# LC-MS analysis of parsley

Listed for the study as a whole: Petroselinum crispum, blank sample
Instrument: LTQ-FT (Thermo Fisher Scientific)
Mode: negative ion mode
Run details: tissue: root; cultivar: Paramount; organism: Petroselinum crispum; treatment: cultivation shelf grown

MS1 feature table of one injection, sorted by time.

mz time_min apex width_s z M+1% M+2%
629.1277 46.62 5.7e4 22 1 45 -
983.2441 46.62 4.2e4 18 - - -
519.2164 46.62 3.5e4 21 - - -
1168.4557 46.62 3.0e4 11 - - -
612.6500 46.62 3.0e4 56 - - -
692.0711 46.62 1.6e4 14 - - -
1204.3193 46.66 4.5e4 22 - - -
595.2956 46.66 3.6e4 21 - - -
589.1284 46.70 4.2e4 21 - - -
389.0877 46.70 3.2e4 30 - - -
379.0674 46.70 2.2e4 30 - - -
227.0773 46.70 2.0e4 91 - - -
615.2204 46.70 1.7e4 18 - - -
489.1972 46.82 8.5e4 22 - - -
593.2827 46.82 2.7e4 28 - - -
719.2184 46.89 7.6e4 38 - - -
577.2850 46.89 5.5e4 33 - - -
511.0551 46.89 4.5e4 19 - - -
449.1660 46.89 3.0e4 23 - - -
545.1295 46.97 8.7e4 19 - - -
1213.2882 46.97 7.6e4 30 1 52 -
749.0613 46.97 4.4e4 15 - - -
747.1026 46.97 4.2e4 44 - - -
564.1453 46.97 3.6e4 51 - - -
562.0761 46.97 3.2e4 16 - - -
653.1505 46.97 3.1e4 16 - - -
1246.3144 46.97 2.2e4 20 - - -
573.1817 47.03 5.9e4 27 - - -
129.8305 47.03 2.3e4 15 - - -
1107.2804 47.09 8.9e4 19 - - -
603.1924 47.09 4.1e4 26 - - -
501.2303 47.09 1.6e4 46 - - -
413.1452 47.14 8.6e4 21 - - -
877.2780 47.14 7.0e4 28 - - -
571.2168 47.14 3.7e4 23 - - -
507.0827 47.14 2.6e4 30 - - -
697.1729 47.14 8.5e3 34 - - -
801.2590 47.21 7.4e4 21 - - -
1065.3096 47.21 7.0e4 28 - - -
981.3038 47.21 6.1e4 18 1 54 -
